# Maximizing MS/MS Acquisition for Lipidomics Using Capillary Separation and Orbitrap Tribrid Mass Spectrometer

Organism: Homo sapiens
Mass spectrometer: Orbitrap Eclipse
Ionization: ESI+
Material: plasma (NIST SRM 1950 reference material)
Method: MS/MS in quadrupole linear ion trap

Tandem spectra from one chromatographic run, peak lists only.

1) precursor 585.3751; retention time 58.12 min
[132.873,34]
[133.857,33]
[161.142,35]
[168.190,33]
[186.086,56]
[201.967,48]
[220.267,33]
[239.262,61]
[283.890,47]
[298.146,42]
[385.052,98]
[449.467,49]
[467.427,72]
[474.471,78]
[475.576,35]
[479.574,32]
[489.236,43]
[523.753,36]
[540.440,100]
[541.074,45]
[549.579,53]
[550.173,56]

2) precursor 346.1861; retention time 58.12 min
[72.978,36]
[87.072,39]
[99.097,76]
[102.014,60]
[144.849,30]
[149.120,36]
[187.955,48]
[199.030,35]
[202.027,33]
[207.078,27]
[215.150,32]
[226.962,30]
[241.140,34]
[243.906,26]
[256.903,34]
[260.134,79]
[265.195,52]
[269.044,29]
[286.135,27]
[300.016,43]
[311.124,37]
[327.965,100]

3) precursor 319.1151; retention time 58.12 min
[56.979,36]
[73.082,100]
[85.088,53]
[85.937,24]
[99.116,80]
[104.909,27]
[111.053,51]
[112.034,32]
[121.148,27]
[121.981,73]
[124.044,28]
[176.210,36]
[185.140,26]
[188.844,52]
[207.993,31]
[209.030,38]
[224.942,36]
[225.963,48]
[256.983,43]
[273.947,44]
[284.162,30]
[291.710,30]

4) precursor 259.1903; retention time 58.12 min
[54.899,59]
[95.078,12]
[98.862,6]
[100.862,20]
[110.889,19]
[113.106,100]
[125.937,11]
[128.956,19]
[158.917,9]
[161.166,16]
[176.167,20]
[178.200,8]
[179.128,13]
[184.954,15]
[190.230,8]
[196.971,12]
[201.913,12]
[217.825,10]
[218.259,17]
[231.833,6]
[242.023,10]
[243.141,17]

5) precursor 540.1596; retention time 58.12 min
[90.968,14]
[158.832,13]
[162.161,15]
[223.079,32]
[283.033,16]
[285.111,16]
[299.275,21]
[300.235,24]
[300.876,100]
[301.953,39]
[302.815,29]
[303.187,22]
[317.710,16]
[347.781,21]
[375.898,20]
[417.073,24]
[417.801,17]
[418.879,25]
[462.340,14]
[498.445,15]
[507.179,15]
[529.632,18]

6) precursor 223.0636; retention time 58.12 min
[44.942,11]
[72.957,15]
[75.014,8]
[82.963,9]
[84.868,7]
[91.040,21]
[92.081,10]
[93.068,10]
[95.077,6]
[100.048,13]
[104.967,7]
[121.039,6]
[139.956,15]
[148.957,34]
[149.921,100]
[155.935,11]
[164.181,7]
[167.948,7]
[177.948,16]
[195.856,7]
[196.219,19]
[205.766,7]

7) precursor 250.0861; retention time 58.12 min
[54.950,22]
[56.956,34]
[59.014,24]
[81.101,48]
[86.994,17]
[88.055,16]
[98.934,21]
[101.033,46]
[117.929,14]
[118.960,14]
[161.068,19]
[162.141,18]
[165.976,14]
[190.129,11]
[194.014,27]
[203.827,25]
[205.889,13]
[214.068,12]
[222.010,13]
[226.857,10]
[232.168,68]
[250.090,100]

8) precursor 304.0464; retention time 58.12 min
[83.016,4]
[99.087,12]
[99.951,3]
[111.079,100]
[113.038,14]
[117.035,4]
[170.859,5]
[199.210,4]
[215.049,6]
[217.179,4]
[218.927,5]
[233.022,4]
[276.114,5]
[286.101,4]
[286.757,3]
[304.047,21]

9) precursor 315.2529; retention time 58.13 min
[56.987,23]
[67.075,8]
[70.955,39]
[81.020,28]
[91.018,66]
[92.050,46]
[93.093,25]
[94.970,9]
[97.061,14]
[107.021,7]
[111.103,14]
[128.939,7]
[139.118,100]
[149.015,45]
[149.946,16]
[151.045,21]
[185.044,26]
[203.079,75]
[224.982,14]
[226.087,28]
[226.931,8]
[269.226,7]

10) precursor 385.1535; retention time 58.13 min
[73.049,18]
[90.974,16]
[99.111,12]
[149.008,29]
[166.910,22]
[169.162,9]
[221.157,32]
[221.998,8]
[222.941,30]
[225.079,69]
[226.008,22]
[227.059,100]
[228.784,8]
[229.177,10]
[238.931,18]
[239.926,11]
[241.104,40]
[245.900,11]
[297.268,18]
[298.077,10]
[298.917,15]
[301.147,21]

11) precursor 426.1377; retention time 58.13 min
[70.898,6]
[83.050,5]
[90.934,4]
[101.137,20]
[155.024,4]
[164.075,6]
[171.047,4]
[203.134,4]
[210.795,4]
[227.998,5]
[229.014,100]
[230.845,6]
[271.031,70]
[278.163,4]
[288.971,9]
[310.127,5]
[326.296,5]
[329.941,4]
[331.697,7]
[342.196,4]
[348.970,24]
[349.724,7]

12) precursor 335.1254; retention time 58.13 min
[56.913,41]
[70.921,49]
[83.939,35]
[88.024,36]
[88.984,47]
[100.920,58]
[116.976,69]
[120.154,35]
[120.937,63]
[124.996,54]
[148.864,58]
[151.082,78]
[159.850,31]
[189.180,30]
[204.918,71]
[206.792,45]
[247.972,31]
[253.883,27]
[283.010,33]
[292.154,41]
[301.772,29]
[318.270,100]

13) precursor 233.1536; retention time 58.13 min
[56.902,50]
[58.902,72]
[68.982,35]
[70.988,36]
[85.004,31]
[95.037,54]
[107.026,26]
[121.163,19]
[123.007,30]
[131.120,33]
[135.086,38]
[149.024,27]
[159.035,41]
[162.058,19]
[163.042,54]
[173.050,64]
[175.081,18]
[187.001,21]
[194.890,23]
[204.999,29]
[215.088,100]
[219.135,28]

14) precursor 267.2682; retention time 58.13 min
[57.011,94]
[66.939,20]
[68.984,53]
[80.953,21]
[82.967,32]
[84.957,57]
[97.018,27]
[105.030,24]
[109.009,32]
[123.089,40]
[125.152,19]
[136.999,28]
[147.084,17]
[151.005,32]
[164.823,17]
[207.105,24]
[209.211,43]
[212.848,35]
[225.080,20]
[226.073,22]
[244.132,22]
[249.067,100]

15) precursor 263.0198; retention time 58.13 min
[57.007,38]
[69.075,40]
[81.096,38]
[95.064,38]
[107.088,45]
[109.090,78]
[123.140,73]
[133.002,40]
[135.004,48]
[144.953,61]
[146.926,39]
[160.932,53]
[161.874,45]
[162.982,63]
[175.178,45]
[189.083,66]
[191.100,42]
[206.918,66]
[217.128,67]
[219.013,100]
[235.186,51]
[245.068,44]

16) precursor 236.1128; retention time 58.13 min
[55.951,21]
[56.938,99]
[58.034,20]
[58.921,20]
[70.967,9]
[76.978,16]
[95.034,34]
[96.073,7]
[104.057,26]
[105.015,24]
[107.055,7]
[109.089,9]
[123.967,11]
[140.998,60]
[142.985,7]
[158.869,9]
[176.162,8]
[178.985,30]
[180.057,96]
[194.022,10]
[219.038,100]
[220.005,7]

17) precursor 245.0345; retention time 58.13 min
[55.952,8]
[57.016,8]
[83.067,10]
[84.045,13]
[96.982,8]
[99.020,24]
[107.120,8]
[111.022,6]
[123.108,7]
[145.079,72]
[158.963,8]
[160.945,56]
[162.905,100]
[174.999,9]
[178.978,11]
[204.022,23]
[214.991,11]
[216.905,46]
[218.863,21]
[219.274,13]
[222.033,33]
[235.102,8]

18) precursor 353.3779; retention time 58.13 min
[54.933,22]
[56.979,65]
[58.947,13]
[68.981,34]
[70.988,35]
[85.994,9]
[99.082,100]
[99.997,50]
[101.029,8]
[111.106,22]
[121.008,9]
[136.966,9]
[193.148,13]
[195.031,11]
[209.067,9]
[212.150,13]
[248.989,8]
[264.945,17]
[281.160,9]
[281.947,13]
[298.997,11]
[335.150,20]

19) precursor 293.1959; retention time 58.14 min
[73.040,23]
[90.994,21]
[225.002,100]
[227.027,17]

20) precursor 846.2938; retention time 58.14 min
[85.995,18]
[90.976,30]
[149.034,20]
[201.084,16]
[220.780,19]
[221.175,30]
[224.991,95]
[237.946,20]
[239.064,100]
[280.802,19]
[285.010,21]
[295.063,72]
[298.721,26]
[299.119,72]
[369.008,43]
[448.153,16]
[608.398,20]
[645.348,31]
[651.169,27]
[668.565,15]
[695.883,19]
[697.803,34]

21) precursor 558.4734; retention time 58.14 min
[126.006,25]
[164.985,25]
[213.246,39]
[285.011,71]
[326.176,51]
[341.994,45]
[367.244,35]
[367.848,36]
[391.377,25]
[400.935,32]
[409.467,27]
[417.905,43]
[424.086,29]
[445.879,27]
[446.303,100]
[461.263,37]
[467.482,45]
[468.558,29]
[482.185,32]
[493.217,27]
[541.418,26]
[541.827,32]

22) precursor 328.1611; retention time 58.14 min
[98.980,100]
[174.954,11]
[177.022,6]
[222.013,3]
[226.137,3]
[239.233,3]
[240.041,11]

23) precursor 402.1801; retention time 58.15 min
[73.064,11]
[91.073,19]
[99.051,100]
[148.964,30]
[156.951,10]
[166.914,16]
[168.022,13]
[171.094,29]
[185.013,14]
[220.894,22]
[221.202,12]
[222.086,46]
[225.077,83]
[226.069,100]
[226.968,15]
[239.090,43]
[240.108,66]
[295.203,27]
[296.150,65]
[299.122,13]
[299.999,42]
[314.124,38]

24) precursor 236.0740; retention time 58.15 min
[55.934,29]
[57.000,88]
[58.005,36]
[58.943,10]
[73.970,7]
[76.923,5]
[90.880,5]
[94.949,30]
[104.023,32]
[126.136,5]
[133.078,17]
[135.096,8]
[136.015,6]
[140.956,53]
[158.955,8]
[175.068,11]
[176.215,9]
[179.212,23]
[180.049,78]
[203.919,8]
[208.018,5]
[218.982,100]

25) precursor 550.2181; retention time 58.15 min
[148.955,37]
[167.012,24]
[221.078,46]
[222.000,53]
[222.949,53]
[224.210,38]
[225.015,21]
[225.909,23]
[239.101,53]
[240.064,81]
[240.761,20]
[241.183,66]
[242.113,42]
[296.098,40]
[298.941,18]
[299.993,29]
[301.032,23]
[302.052,26]
[356.041,17]
[370.091,25]
[371.072,27]
[372.086,100]

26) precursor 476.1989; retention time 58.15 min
[73.019,40]
[150.093,51]
[150.849,31]
[167.055,61]
[168.135,33]
[220.908,34]
[222.178,59]
[223.040,62]
[225.037,62]
[225.958,67]
[227.152,88]
[228.019,41]
[239.251,50]
[240.169,32]
[241.024,66]
[241.968,55]
[297.063,54]
[301.206,38]
[302.021,92]
[371.076,36]
[371.916,100]
[389.973,39]

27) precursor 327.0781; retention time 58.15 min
[56.914,5]
[73.102,5]
[91.047,4]
[99.040,20]
[221.067,48]
[225.080,31]
[227.164,3]
[234.014,6]
[238.989,100]
[251.937,5]

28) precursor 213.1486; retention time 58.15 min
[54.971,37]
[57.032,48]
[67.011,16]
[68.979,100]
[80.962,27]
[83.070,47]
[85.026,19]
[93.089,17]
[95.078,18]
[97.100,25]
[99.131,32]
[107.047,28]
[111.010,30]
[121.141,16]
[125.143,22]
[125.969,20]
[140.947,26]
[154.999,16]
[157.035,33]
[167.040,15]
[185.034,26]
[195.230,18]

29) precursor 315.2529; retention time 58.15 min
[54.902,45]
[57.021,100]
[67.043,24]
[70.979,64]
[72.061,26]
[80.981,47]
[91.001,24]
[97.060,31]
[99.026,46]
[101.947,28]
[115.079,30]
[121.967,41]
[123.158,28]
[139.083,41]
[140.049,52]
[148.973,27]
[149.921,26]
[203.022,29]
[204.048,57]
[216.180,38]
[227.929,27]
[260.072,25]

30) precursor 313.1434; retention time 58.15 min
[54.917,48]
[56.990,33]
[69.059,22]
[71.104,28]
[81.047,36]
[81.965,11]
[83.039,11]
[91.052,66]
[91.955,38]
[93.000,14]
[97.058,20]
[111.075,13]
[121.137,52]
[139.085,96]
[149.072,53]
[149.916,24]
[150.933,20]
[185.099,35]
[203.091,100]
[225.065,17]
[226.139,43]
[226.988,19]
